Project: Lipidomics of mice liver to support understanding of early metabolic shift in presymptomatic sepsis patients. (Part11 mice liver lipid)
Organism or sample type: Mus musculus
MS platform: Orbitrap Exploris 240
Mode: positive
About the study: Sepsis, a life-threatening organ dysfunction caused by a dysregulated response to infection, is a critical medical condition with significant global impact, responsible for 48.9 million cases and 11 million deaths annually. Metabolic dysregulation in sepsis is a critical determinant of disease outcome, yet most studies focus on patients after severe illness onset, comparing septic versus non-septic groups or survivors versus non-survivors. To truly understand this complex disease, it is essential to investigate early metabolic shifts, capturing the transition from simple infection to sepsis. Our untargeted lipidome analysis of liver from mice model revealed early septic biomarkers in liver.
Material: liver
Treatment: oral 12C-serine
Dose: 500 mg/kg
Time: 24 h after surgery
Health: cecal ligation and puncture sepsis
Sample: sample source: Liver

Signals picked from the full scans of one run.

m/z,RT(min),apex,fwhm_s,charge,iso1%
816.300,14.18,3.2e5,3,1,73
706.597,14.19,4.1e5,4,1,60
569.433,14.19,3.4e5,21,-,-
657.599,14.19,3.3e5,3,-,-
841.715,14.19,2.6e5,3,-,-
702.413,14.19,2.6e5,23,-,-
745.596,14.19,2.5e5,5,-,-
1067.646,14.19,2.4e5,4,1,107
626.235,14.19,2.2e5,42,-,-
704.515,14.19,2.1e5,3,-,-
762.660,14.19,2.1e5,3,-,-
711.555,14.19,2.0e5,3,-,-
639.660,14.19,1.6e5,38,-,-
808.590,14.19,1.6e5,5,-,-
864.526,14.19,1.5e5,16,-,-
727.527,14.19,1.5e5,4,-,-
335.279,14.19,1.5e5,9,-,-
763.561,14.19,1.4e5,7,-,-
609.380,14.19,1.4e5,12,-,-
1336.397,14.20,1.5e6,4,1,111
1322.394,14.20,1.3e6,4,1,131
1316.293,14.20,5.9e5,4,1,104
1140.732,14.20,5.1e5,3,1,83
1315.293,14.20,3.9e5,5,-,-
203.086,14.20,3.9e5,7,-,-
1321.377,14.20,3.3e5,4,-,-
967.639,14.20,2.8e5,4,-,-
765.521,14.20,2.7e5,3,-,-
720.873,14.20,2.6e5,5,-,-
590.551,14.20,2.3e5,26,1,44
844.679,14.20,2.3e5,8,-,-
388.254,14.20,2.1e5,123,-,-
775.566,14.20,2.0e5,5,-,-
748.544,14.20,1.9e5,26,-,-
875.652,14.20,1.8e5,8,-,-
596.222,14.20,1.5e5,11,-,-
628.195,14.20,1.5e5,11,-,-
778.584,14.20,1.4e5,23,-,-
1041.641,14.20,1.4e5,6,-,-
849.518,14.20,1.4e5,42,-,-
1335.391,14.21,8.2e5,4,-,-
853.655,14.21,3.9e5,3,-,-
899.651,14.21,3.8e5,5,1,58
895.640,14.21,3.8e5,3,1,53
427.328,14.21,3.5e5,3,2,49
635.616,14.21,2.8e5,5,-,-
922.660,14.21,2.2e5,9,-,-
838.183,14.21,2.1e5,3,-,-
238.099,14.21,1.8e5,76,-,-
1035.626,14.21,1.6e5,3,-,-
953.654,14.21,1.5e5,4,-,-
730.534,14.21,1.4e5,9,-,-
761.220,14.21,1.4e5,7,-,-
905.670,14.22,7.1e5,5,1,64
973.657,14.22,2.9e5,5,-,-
537.535,14.22,2.2e5,37,-,-
643.485,14.22,1.6e5,3,-,-
549.416,14.22,1.6e5,16,-,-
408.368,14.22,1.5e5,62,-,-
638.656,14.23,4.2e5,52,-,-
656.620,14.24,1.7e6,4,1,47
597.545,14.24,5.1e5,3,1,40
1232.040,14.24,5.1e5,3,1,84
313.274,14.24,4.1e5,4,-,-
341.305,14.24,4.0e5,4,-,-
755.501,14.24,3.1e5,3,-,-
269.226,14.24,3.0e5,5,-,-
704.507,14.24,2.8e5,4,-,-
914.681,14.24,1.5e5,5,-,-
687.514,14.26,8.6e5,3,1,57
670.634,14.26,6.2e5,3,1,42
681.498,14.26,5.3e5,3,1,40
749.485,14.26,3.3e5,4,1,50
677.485,14.26,3.1e5,5,-,-
950.802,14.26,2.5e5,14,-,-
817.472,14.26,2.0e5,4,-,-
1267.260,14.27,4.8e5,7,-,-
750.407,14.27,2.4e5,5,1,62
1006.864,14.27,1.4e5,9,-,-
1242.081,14.28,5.9e5,4,1,82
1269.102,14.28,2.1e5,3,-,-
894.695,14.28,1.9e5,3,1,65
661.517,14.29,9.3e5,4,1,43
1056.275,14.29,6.7e5,5,1,97
1155.381,14.29,3.1e5,4,-,-
682.635,14.29,2.9e5,4,-,-
694.634,14.29,2.6e5,4,1,51
1142.381,14.29,2.6e5,4,1,108
696.649,14.29,2.0e5,11,-,-
1121.241,14.29,1.9e5,11,-,-
1174.304,14.29,1.6e5,7,-,-
1170.417,14.30,7.2e5,4,1,114
721.596,14.30,5.6e5,4,1,48
1156.384,14.30,3.8e5,4,1,105
636.630,14.30,2.3e5,4,-,-
716.640,14.30,2.2e5,5,-,-
708.650,14.30,2.2e5,4,1,65
688.537,14.31,3.8e5,3,1,36
740.553,14.31,1.5e5,3,-,-
772.623,14.32,1.4e6,4,1,52
800.655,14.32,1.4e6,4,1,60
765.522,14.32,1.3e6,4,1,55
786.640,14.32,1.1e6,4,1,50
727.567,14.32,8.7e5,5,1,61
1130.294,14.32,3.8e5,3,1,109
785.620,14.32,1.7e5,3,-,-
1186.355,14.32,1.4e5,3,1,111
774.357,14.33,5.3e5,3,1,35
1206.293,14.34,2.4e5,11,-,-
951.805,14.34,1.9e5,16,-,-
811.102,14.34,1.8e5,9,-,-
731.536,14.34,1.7e5,8,-,-
758.384,14.34,1.5e5,3,-,-
870.695,14.35,4.5e5,5,1,42
565.567,14.35,3.9e5,53,1,33
668.582,14.35,2.3e5,4,1,48
800.569,14.35,2.2e5,3,-,-
1385.289,14.35,2.1e5,16,-,-
696.610,14.35,1.9e5,3,-,-
716.524,14.35,1.4e5,14,-,-
693.688,14.37,1.2e6,4,1,50
706.682,14.37,8.7e5,4,-,-
735.734,14.37,5.9e5,4,1,50
738.598,14.37,5.7e5,4,1,55
1296.252,14.37,4.8e5,3,-,-
732.580,14.37,3.8e5,4,1,65
773.274,14.37,3.7e5,3,1,51
694.597,14.37,3.5e5,5,1,52
692.665,14.37,3.0e5,4,-,-
1298.258,14.37,2.6e5,3,-,-
806.583,14.37,2.5e5,5,-,-
750.661,14.37,2.4e5,4,1,38
1334.207,14.37,2.3e5,3,-,-
660.489,14.37,1.9e5,14,-,-
868.555,14.37,1.8e5,4,-,-
779.584,14.37,1.5e5,3,-,-
749.749,14.38,5.8e5,4,1,57
772.276,14.38,3.6e5,5,-,-
656.583,14.38,3.1e5,16,1,64
774.560,14.38,2.2e5,8,-,-
902.745,14.38,2.0e5,7,1,58
724.041,14.38,1.5e5,16,-,-
1006.719,14.38,1.5e5,16,1,76
602.448,14.38,1.4e5,15,-,-
927.188,14.38,1.4e5,7,-,-
681.689,14.39,1.2e6,4,1,44
692.619,14.39,4.3e5,4,1,48
1270.251,14.39,3.9e5,8,1,114
680.667,14.39,3.5e5,3,-,-
667.670,14.39,3.4e5,3,1,61
907.697,14.39,2.0e5,7,1,38
892.243,14.39,1.9e5,2,1,78
775.563,14.39,1.8e5,8,-,-
793.583,14.39,1.4e5,3,-,-
834.679,14.40,1.3e6,4,1,49
812.697,14.40,1.2e6,4,1,53
1266.192,14.40,5.1e5,3,-,-
829.716,14.40,3.6e5,10,1,60
697.574,14.40,3.4e5,4,1,48
712.581,14.40,2.6e5,5,1,54
934.345,14.41,3.5e5,3,1,93
817.715,14.42,6.0e5,6,1,48
1268.260,14.43,5.3e5,14,1,68
1207.293,14.43,2.8e5,7,1,94
906.260,14.43,2.0e5,4,1,82
1057.277,14.44,5.4e5,4,1,91
1056.276,14.44,4.8e5,5,-,-
1409.409,14.44,4.6e5,4,-,-
220.935,14.44,2.3e5,96,-,-
1370.207,14.44,2.3e5,3,-,-
1395.397,14.44,2.0e5,3,-,-
1331.225,14.44,1.4e5,14,-,-
1070.328,14.45,1.2e6,3,1,103
1396.408,14.45,8.8e5,4,1,117
1410.415,14.45,8.3e5,4,1,121
569.434,14.45,4.3e5,9,1,26
1389.310,14.45,3.4e5,3,1,129
1370.602,14.45,2.1e5,3,-,-
928.764,14.45,2.0e5,5,1,57
1369.164,14.45,1.9e5,3,1,126
933.715,14.45,1.7e5,6,1,57
224.956,14.45,1.5e5,128,-,-
418.880,14.45,1.4e5,19,-,-
356.909,14.46,1.6e5,114,-,-
592.676,14.53,1.5e6,4,1,43
1323.324,14.54,2.8e5,8,1,128
712.644,14.54,1.6e5,7,1,47
524.459,14.55,1.5e6,7,1,52
723.733,14.55,1.3e6,5,1,53
906.260,14.55,8.7e5,4,1,76
688.600,14.55,3.2e5,4,1,59
962.323,14.55,1.5e5,3,-,-
1071.908,14.56,4.3e5,4,1,61
227.180,14.56,4.3e5,3,-,-
1266.262,14.56,3.7e5,13,-,-
681.483,14.56,2.8e5,7,-,-
563.422,14.56,2.6e5,5,1,46
624.629,14.57,1.6e6,5,1,50
646.611,14.57,1.2e6,5,1,41
213.164,14.57,1.2e6,4,1,14
